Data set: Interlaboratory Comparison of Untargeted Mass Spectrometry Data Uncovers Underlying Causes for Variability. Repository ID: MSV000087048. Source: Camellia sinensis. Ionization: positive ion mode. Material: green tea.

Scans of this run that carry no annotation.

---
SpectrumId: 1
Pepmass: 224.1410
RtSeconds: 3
peakList:
  60.0810: 6
  79.0542: 11
  91.0567: 3
  93.0704: 29
  94.0755: 3
  97.9696: 13
  101.9509: 4
  113.9647: 2
  119.0488: 6
  121.0658: 26
  137.9641: 2
  138.9716: 4
  141.9615: 4
  149.9047: 2
  153.9138: 3
  165.0552: 100
  165.9129: 5
  166.0566: 8
  167.9138: 6
  169.9039: 3
  182.9655: 3

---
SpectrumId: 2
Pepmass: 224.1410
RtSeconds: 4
peakList:
  58.0652: 4
  60.0811: 3
  79.0543: 7
  91.0537: 3
  93.0706: 36
  94.0714: 2
  97.9689: 8
  101.9497: 7
  119.0488: 4
  121.0651: 29
  136.9312: 2
  137.9622: 2
  141.9604: 3
  153.9092: 2
  165.0548: 100
  166.0589: 6
  167.9130: 3
  168.9454: 6
  182.9650: 2

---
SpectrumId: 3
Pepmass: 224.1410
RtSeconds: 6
peakList:
  58.0654: 2
  79.0540: 10
  91.0562: 2
  93.0701: 28
  94.0718: 3
  97.9700: 10
  101.9497: 7
  119.0497: 7
  121.0653: 29
  122.0689: 5
  137.9633: 3
  141.9587: 4
  165.0547: 100
  165.9120: 2
  166.0592: 11
  167.9118: 4
  182.9621: 4

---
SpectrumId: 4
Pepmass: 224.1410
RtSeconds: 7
peakList:
  60.0811: 3
  79.0544: 9
  93.0701: 28
  94.0743: 3
  97.9683: 7
  97.9755: 2
  101.9502: 8
  121.0653: 31
  122.0699: 4
  137.9642: 3
  153.9171: 3
  165.0551: 100
  166.0589: 11
  167.9131: 4
  182.9644: 3
  185.8983: 3
  186.9698: 2

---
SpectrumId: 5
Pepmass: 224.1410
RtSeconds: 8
peakList:
  58.0666: 5
  60.0807: 3
  79.0554: 10
  91.0555: 3
  93.0700: 34
  94.0729: 3
  97.9697: 11
  101.9499: 6
  119.0487: 5
  121.0651: 25
  122.0707: 3
  138.9731: 3
  141.9367: 3
  141.9582: 5
  165.0551: 100
  165.9156: 3
  166.0600: 10
  167.9120: 8
  182.9586: 2

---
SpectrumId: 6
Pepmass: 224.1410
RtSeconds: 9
peakList:
  58.0660: 3
  79.0546: 6
  91.0530: 3
  93.0708: 37
  94.0724: 5
  97.9691: 10
  101.9498: 8
  119.0489: 5
  121.0650: 28
  122.0699: 3
  137.9624: 2
  141.9619: 3
  149.9051: 3
  165.0555: 100
  165.9056: 2
  166.0601: 17
  167.9155: 5
  168.9482: 2
  182.9604: 3

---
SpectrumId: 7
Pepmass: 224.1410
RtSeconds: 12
peakList:
  58.0648: 3
  60.0824: 3
  79.0529: 8
  91.0543: 5
  93.0705: 26
  97.9696: 8
  101.9494: 6
  119.0489: 5
  121.0646: 31
  122.0678: 4
  141.9596: 5
  165.0547: 100
  165.9162: 3
  166.0576: 10
  167.9126: 3
  182.9608: 3
  190.9262: 2
  205.9065: 2

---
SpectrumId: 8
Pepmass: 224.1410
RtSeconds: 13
peakList:
  58.0639: 3
  60.0817: 5
  79.0550: 9
  91.0560: 3
  93.0699: 34
  94.0755: 3
  97.9679: 9
  101.9500: 8
  119.0493: 4
  121.0654: 34
  122.0688: 2
  137.9636: 3
  138.9732: 3
  141.9367: 2
  141.9589: 8
  149.9014: 2
  153.9202: 3
  165.0554: 100
  165.9149: 2
  166.0574: 16
  166.0799: 2
  167.9120: 3
  168.9462: 2
  182.9611: 3

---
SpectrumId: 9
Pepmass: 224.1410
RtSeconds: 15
peakList:
  58.0647: 3
  79.0552: 5
  91.0523: 3
  93.0707: 28
  94.0732: 3
  97.9694: 8
  101.9504: 6
  119.0490: 3
  121.0650: 29
  141.9593: 8
  153.9115: 3
  165.0553: 100
  165.9099: 6
  166.0582: 11
  167.9120: 7
  182.9616: 5

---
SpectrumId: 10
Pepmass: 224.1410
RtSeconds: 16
peakList:
  58.0661: 3
  77.0387: 2
  79.0535: 9
  91.0560: 2
  93.0708: 27
  97.9699: 10
  101.9487: 5
  113.9666: 2
  119.0476: 3
  121.0648: 29
  137.9695: 2
  138.9704: 3
  141.9579: 6
  149.9073: 2
  165.0552: 100
  165.9122: 3
  166.0573: 9
  167.9131: 3
  182.9633: 3

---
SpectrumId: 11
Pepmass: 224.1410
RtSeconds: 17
peakList:
  58.0643: 3
  77.0374: 3
  79.0537: 9
  93.0702: 31
  97.9689: 17
  101.9501: 13
  119.0509: 3
  121.0644: 31
  122.0675: 3
  137.9625: 4
  141.9353: 2
  141.9587: 6
  143.9559: 2
  149.9056: 3
  165.0556: 100
  165.9140: 3
  166.0577: 9
  167.0677: 3
  167.9096: 4
  182.9638: 2
  190.9346: 3

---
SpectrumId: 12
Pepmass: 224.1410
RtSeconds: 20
peakList:
  58.0664: 6
  60.0808: 2
  79.0556: 6
  91.0534: 4
  93.0706: 27
  97.9698: 10
  101.9506: 6
  119.0525: 4
  121.0645: 25
  132.8980: 2
  141.9579: 7
  165.0553: 100
  165.0885: 2
  166.0585: 8
  167.9146: 4
  182.9591: 3

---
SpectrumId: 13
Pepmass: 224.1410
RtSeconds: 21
peakList:
  60.0809: 3
  79.0550: 7
  93.0715: 34
  94.0752: 2
  97.9692: 11
  101.9496: 8
  119.0501: 4
  121.0655: 38
  122.0691: 5
  137.9675: 5
  138.9701: 3
  141.9354: 3
  141.9571: 9
  165.0554: 100
  165.9088: 2
  166.0592: 13
  167.9109: 6
  182.9608: 5
  185.9121: 3
  190.9334: 3

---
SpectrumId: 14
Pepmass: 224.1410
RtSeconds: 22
peakList:
  58.0648: 5
  79.0536: 9
  93.0709: 27
  94.0736: 2
  97.9679: 4
  101.9513: 10
  119.0483: 3
  120.9548: 3
  121.0660: 29
  138.9115: 5
  138.9653: 2
  141.9565: 3
  148.9371: 2
  153.9110: 2
  161.9798: 3
  163.9793: 3
  165.0558: 100
  165.9056: 3
  166.0573: 10
  166.9603: 20
  167.9124: 3
  182.9019: 20
  182.9651: 3
  183.9623: 2

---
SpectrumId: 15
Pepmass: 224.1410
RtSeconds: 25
peakList:
  58.0651: 3
  79.0528: 7
  90.9761: 2
  93.0698: 32
  94.0757: 2
  97.9696: 4
  121.0653: 29
  122.0710: 3
  165.0545: 100
  166.0578: 12
  182.9012: 3

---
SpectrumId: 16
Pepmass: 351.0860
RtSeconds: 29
peakList:
  85.0278: 6
  99.0431: 5
  109.0290: 5
  111.0418: 6
  114.0571: 5
  128.0715: 11
  163.0485: 5
  164.0763: 5
  174.0761: 44
  175.0773: 5
  187.0781: 7
  190.1055: 6
  191.0985: 6
  193.0744: 5
  194.0828: 17
  201.0856: 7
  207.1083: 6
  208.0607: 43
  209.0610: 7
  219.1133: 8
  225.1202: 5
  226.0702: 6
  238.0704: 28
  239.0655: 7
  245.0530: 5
  253.1232: 6
  256.0823: 21
  269.1129: 100
  270.1140: 16
  281.1123: 21
  299.1216: 16
  317.1347: 89
  318.1189: 6
  318.1407: 7
  335.1450: 22
  336.1451: 6

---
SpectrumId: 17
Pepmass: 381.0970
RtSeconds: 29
peakList:
  193.0723: 14
  201.0171: 92
  219.0281: 100
  321.9941: 22

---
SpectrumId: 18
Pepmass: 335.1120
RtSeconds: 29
peakList:
  70.0666: 4
  81.0338: 2
  100.0398: 3
  109.0287: 3
  110.0612: 8
  111.0415: 3
  112.0774: 17
  114.0558: 11
  114.0913: 4
  146.0422: 6
  146.0527: 3
  150.0921: 5
  152.0693: 2
  158.0799: 4
  175.1080: 6
  187.1077: 5
  199.9743: 4
  203.0522: 4
  208.0611: 5
  208.0707: 2
  209.1291: 5
  223.1094: 3
  226.0714: 3
  235.1038: 3
  253.1174: 100
  254.1227: 13
  255.1279: 2
  256.0861: 3
  263.9885: 2
  265.1188: 6
  266.1223: 3
  283.1261: 6
  301.1388: 14
  319.1479: 15

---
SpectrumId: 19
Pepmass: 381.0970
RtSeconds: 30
peakList:
  150.9512: 40
  175.1084: 91
  191.9494: 24
  201.0165: 91
  203.0144: 20
  203.0848: 24
  210.0612: 50
  215.9704: 21
  219.0277: 90
  220.0312: 32
  226.9822: 60
  229.0490: 27
  233.0581: 21
  263.1033: 22
  270.9742: 71
  287.0222: 26
  288.9826: 61
  306.9903: 51
  309.1115: 20
  327.1194: 24
  334.1529: 20
  337.1594: 100
  338.1636: 24
  340.1893: 33
  345.1255: 28
  347.1140: 21
  349.1975: 31
  364.1193: 20

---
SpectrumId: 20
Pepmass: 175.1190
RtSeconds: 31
peakList:
  84.0449: 33
  129.1030: 24
  130.0506: 16
  130.0869: 5
  158.0819: 100
  158.1183: 4
  159.0849: 9

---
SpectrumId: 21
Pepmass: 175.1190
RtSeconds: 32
peakList:
  84.0449: 32
  85.0476: 2
  97.9952: 3
  102.0556: 2
  107.0002: 5
  112.0768: 2
  116.0058: 5
  129.1029: 23
  130.0507: 16
  130.0876: 5
  130.1047: 3
  158.0820: 100
  159.0845: 10

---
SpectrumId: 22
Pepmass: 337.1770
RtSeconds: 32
peakList:
  81.0330: 4
  97.0286: 5
  111.0441: 7
  112.0765: 6
  114.0558: 3
  114.0917: 13
  130.0508: 7
  153.1021: 4
  158.0822: 72
  159.0867: 5
  164.0706: 5
  175.1075: 13
  176.0708: 7
  179.9635: 5
  185.0900: 6
  187.1087: 4
  192.0659: 4
  194.0802: 12
  208.0608: 67
  209.0647: 6
  210.0762: 3
  220.0617: 3
  221.1275: 9
  226.0716: 9
  237.1228: 6
  238.0708: 23
  239.1400: 4
  253.1186: 94
  254.1216: 15
  256.0824: 34
  261.9832: 3
  265.1176: 10
  283.1267: 13
  301.1385: 100
  302.1433: 17
  319.1494: 18

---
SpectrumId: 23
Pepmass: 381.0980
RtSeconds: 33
peakList:
  150.9556: 21
  157.0078: 24
  175.1065: 20
  182.0305: 32
  189.0271: 27
  191.9464: 29
  197.0383: 19
  201.0107: 63
  202.0211: 41
  203.0125: 32
  213.9305: 21
  219.0197: 35
  219.0321: 100
  226.9804: 36
  229.0469: 22
  244.9970: 21
  245.9714: 26
  260.9799: 31
  262.9653: 24
  265.0459: 19
  270.9727: 69
  287.0710: 21
  288.9570: 22
  302.9495: 19
  302.9636: 36
  302.9978: 19
  306.0097: 25
  306.9947: 68
  313.0195: 26
  321.0100: 27

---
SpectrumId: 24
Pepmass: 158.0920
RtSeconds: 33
peakList:
  58.9870: 4
  67.9927: 8
  72.0447: 7
  76.9984: 17
  79.0221: 10
  84.0449: 7
  85.0288: 27
  86.0039: 15
  86.0322: 2
  95.0117: 3
  97.9949: 52
  98.9939: 10
  99.9903: 7
  102.0547: 4
  105.9824: 4
  107.0003: 100
  107.9978: 14
  108.9956: 7
  111.0914: 20
  112.0756: 8
  114.9841: 3
  116.0062: 62
  117.0041: 11
  130.0490: 9
  130.0867: 36
  131.0898: 4
  134.9210: 2
  137.0043: 3
  140.0707: 5
  144.9868: 2

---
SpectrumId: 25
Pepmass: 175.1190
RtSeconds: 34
peakList:
  76.9986: 3
  84.0448: 32
  85.0478: 2
  86.0043: 3
  97.9950: 10
  107.0003: 22
  107.9992: 3
  111.0929: 2
  112.0764: 4
  116.0063: 16
  129.1028: 27
  130.0502: 15
  130.0860: 4
  130.1073: 2
  137.0022: 7
  158.0819: 100
  159.0845: 11

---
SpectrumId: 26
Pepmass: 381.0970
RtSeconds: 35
peakList:
  79.0218: 32
  99.0459: 20
  127.0431: 18
  145.0580: 16
  150.9523: 52
  185.0127: 23
  186.0799: 19
  187.0212: 18
  191.0465: 18
  191.9539: 24
  201.0156: 64
  204.9549: 18
  205.0301: 27
  212.0441: 30
  213.9328: 20
  217.9703: 17
  218.9633: 76
  219.0293: 100
  230.9951: 16
  233.9804: 16
  242.9684: 20
  247.0388: 24
  249.9525: 17
  260.9728: 49
  265.0455: 30
  270.9742: 73
  283.0420: 15
  285.0047: 16
  285.0417: 17
  287.0679: 18
  288.9826: 86
  303.0023: 34
  303.0229: 23
  306.9901: 43
  307.0063: 26
  340.9859: 16

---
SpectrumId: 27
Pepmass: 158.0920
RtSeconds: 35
peakList:
  58.9873: 5
  67.9935: 5
  69.0332: 4
  72.0443: 3
  76.9978: 18
  79.0215: 13
  84.0456: 5
  85.0283: 10
  86.0039: 20
  90.9837: 2
  97.9947: 58
  98.9938: 9
  99.9911: 6
  105.9816: 5
  107.0005: 100
  107.9977: 17
  108.9952: 11
  111.0925: 10
  112.0743: 4
  114.9867: 11
  116.0057: 71
  117.0034: 9
  118.0042: 2
  123.9922: 2
  130.0503: 4
  130.0868: 16
  134.9202: 3
  137.0026: 3
  144.9875: 6
  149.9436: 2
  150.9498: 2

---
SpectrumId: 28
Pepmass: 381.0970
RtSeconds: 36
peakList:
  137.1166: 22
  145.0097: 17
  150.9517: 85
  181.9800: 22
  186.9858: 16
  191.9572: 47
  197.0324: 19
  201.0115: 24
  201.0219: 25
  202.9478: 18
  217.0130: 18
  218.9659: 73
  219.0289: 100
  220.9633: 14
  226.9810: 65
  230.9162: 16
  245.0007: 16
  246.9869: 16
  247.0406: 18
  258.9414: 15
  260.9767: 72
  265.0321: 18
  270.9639: 52
  270.9784: 55
  277.0436: 16
  285.0009: 17
  287.1008: 15
  288.9822: 92
  303.0083: 27
  305.0216: 16
  305.0410: 18
  305.9238: 16
  306.9923: 78
  311.0011: 14
  334.9420: 18
  363.0119: 14

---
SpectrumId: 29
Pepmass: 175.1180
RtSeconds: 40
peakList:
  58.9891: 3
  67.9923: 4
  76.9977: 9
  79.0223: 4
  84.0451: 16
  86.0038: 12
  97.9955: 59
  98.9865: 2
  98.9942: 5
  99.9887: 5
  107.0003: 100
  107.9985: 12
  108.9951: 3
  112.0764: 3
  116.0058: 83
  117.0055: 7
  118.0872: 3
  129.1024: 11
  130.0506: 7
  130.0865: 3
  133.9489: 3
  134.9577: 13
  135.9466: 4
  137.0029: 35
  138.0037: 3
  146.0097: 5
  158.0821: 44
  158.9583: 3
  159.0818: 2
  159.0953: 3

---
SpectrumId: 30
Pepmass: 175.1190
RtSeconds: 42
peakList:
  84.0449: 33
  129.1030: 23
  130.0506: 17
  130.0871: 4
  158.0821: 100
  158.1186: 5
  159.0853: 10

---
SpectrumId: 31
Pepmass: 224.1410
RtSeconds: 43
peakList:
  58.0659: 3
  60.0801: 3
  79.0541: 7
  84.0431: 2
  84.0810: 6
  91.0531: 2
  93.0702: 29
  94.0734: 3
  97.0279: 3
  101.9187: 2
  119.0499: 3
  121.0651: 23
  133.9475: 2
  146.9949: 5
  148.9563: 9
  150.9523: 3
  165.0550: 100
  166.0602: 15
  178.9506: 2

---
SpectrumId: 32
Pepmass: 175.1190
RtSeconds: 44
peakList:
  84.0449: 34
  97.9939: 3
  107.0000: 6
  116.0063: 4
  129.1028: 25
  130.0503: 16
  130.0867: 4
  130.1056: 2
  158.0820: 100
  159.0850: 9

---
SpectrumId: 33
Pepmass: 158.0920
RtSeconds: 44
peakList:
  58.9877: 3
  67.9924: 6
  69.0334: 6
  72.0442: 17
  76.9984: 14
  79.0215: 11
  84.0454: 11
  85.0283: 40
  86.0045: 19
  95.0121: 4
  97.9949: 58
  98.9929: 8
  99.9904: 6
  102.0552: 6
  105.9814: 4
  107.0006: 100
  107.9976: 17
  108.9976: 5
  111.0920: 20
  112.0750: 15
  114.9884: 3
  116.0056: 62
  117.0040: 8
  130.0506: 12
  130.0866: 63
  131.0899: 6
  137.0031: 4
  140.0717: 6
  144.9897: 8

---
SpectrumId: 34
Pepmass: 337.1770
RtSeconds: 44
peakList:
  81.0334: 3
  97.0290: 7
  111.0443: 8
  112.0757: 3
  114.0917: 11
  130.0506: 5
  150.9520: 4
  158.0820: 70
  159.0830: 5
  164.0715: 4
  172.0975: 3
  175.1072: 13
  176.0724: 6
  179.9635: 7
  185.0935: 6
  194.0816: 7
  208.0600: 53
  209.0639: 7
  209.1269: 3
  212.0912: 4
  221.1296: 6
  226.0702: 7
  237.1242: 6
  238.0706: 26
  239.1378: 4
  253.1190: 83
  254.1217: 15
  255.1324: 3
  256.0821: 28
  257.0850: 5
  261.9830: 10
  265.1200: 9
  283.1298: 13
  301.1393: 100
  302.1424: 17
  319.1490: 16

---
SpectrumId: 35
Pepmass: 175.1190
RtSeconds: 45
peakList:
  67.9928: 2
  76.9982: 3
  79.0208: 2
  84.0448: 35
  86.0038: 5
  97.9952: 21
  99.9896: 2
  107.0010: 34
  107.9966: 4
  116.0064: 29
  117.0042: 5
  129.1030: 23
  130.0498: 13
  130.0865: 6
  134.9565: 3
  137.0025: 8
  146.0068: 2
  158.0814: 100
  158.9588: 2
  159.0856: 10

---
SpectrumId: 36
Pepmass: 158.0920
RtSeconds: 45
peakList:
  58.9867: 4
  67.9925: 5
  72.0438: 5
  76.9980: 17
  79.0219: 7
  84.0445: 4
  85.0289: 9
  86.0034: 13
  90.9894: 2
  97.9692: 3
  97.9950: 57
  98.9919: 6
  99.9910: 4
  100.9874: 2
  105.9808: 3
  107.0008: 100
  107.9977: 14
  108.9958: 7
  111.0932: 4
  112.0770: 3
  114.9861: 5
  116.0060: 58
  117.0043: 7
  118.0030: 3
  126.0664: 3
  130.0500: 4
  130.0868: 18
  137.0027: 4
  144.9880: 6

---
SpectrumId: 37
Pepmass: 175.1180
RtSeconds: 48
peakList:
  58.9879: 4
  61.0118: 2
  67.9917: 5
  76.9990: 7
  79.0226: 3
  84.0439: 25
  86.0049: 13
  90.9819: 2
  97.9945: 38
  98.9918: 3
  99.9920: 3
  102.0555: 3
  107.0008: 88
  107.9984: 6
  108.9955: 4
  116.0067: 72
  116.0913: 2
  116.9705: 3
  117.0030: 7
  119.1595: 3
  129.1040: 26
  130.0509: 15
  130.0844: 5
  133.9507: 2
  134.9570: 15
  135.9495: 4
  136.9494: 2
  137.0016: 23
  138.0011: 7
  140.0657: 3
  146.0125: 2
  157.1002: 2
  158.0596: 2
  158.0813: 100
  158.9598: 5
  159.0822: 11

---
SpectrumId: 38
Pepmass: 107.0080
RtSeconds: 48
peakList:
  65.0341: 100
  66.0435: 52
  67.0527: 71
  81.0351: 33
  82.0609: 42
  92.0462: 26
  92.0557: 84
  104.0587: 80

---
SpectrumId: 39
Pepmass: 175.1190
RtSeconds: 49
peakList:
  58.9878: 2
  67.9928: 4
  76.9980: 5
  77.0040: 2
  79.0207: 4
  84.0443: 19
  86.0044: 9
  97.9941: 47
  98.9523: 3
  98.9904: 5
  99.9873: 4
  107.0009: 100
  107.9983: 13
  108.9951: 4
  116.0055: 67
  116.9659: 2
  117.0082: 4
  129.1028: 14
  130.0515: 6
  130.0845: 4
  130.1075: 3
  132.9602: 3
  134.9557: 18
  135.9507: 2
  137.0026: 21
  158.0828: 57
  158.9594: 3
  159.0833: 5

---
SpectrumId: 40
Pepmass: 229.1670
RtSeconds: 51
peakList:
  61.0114: 3
  70.0649: 3
  114.0543: 3
  124.0772: 3
  132.9411: 10
  134.9552: 5
  136.9324: 3
  142.0864: 24
  150.9516: 100
  151.9529: 4
  152.9498: 13
  158.0803: 5
  170.0810: 4
  180.9432: 16
  210.9529: 8
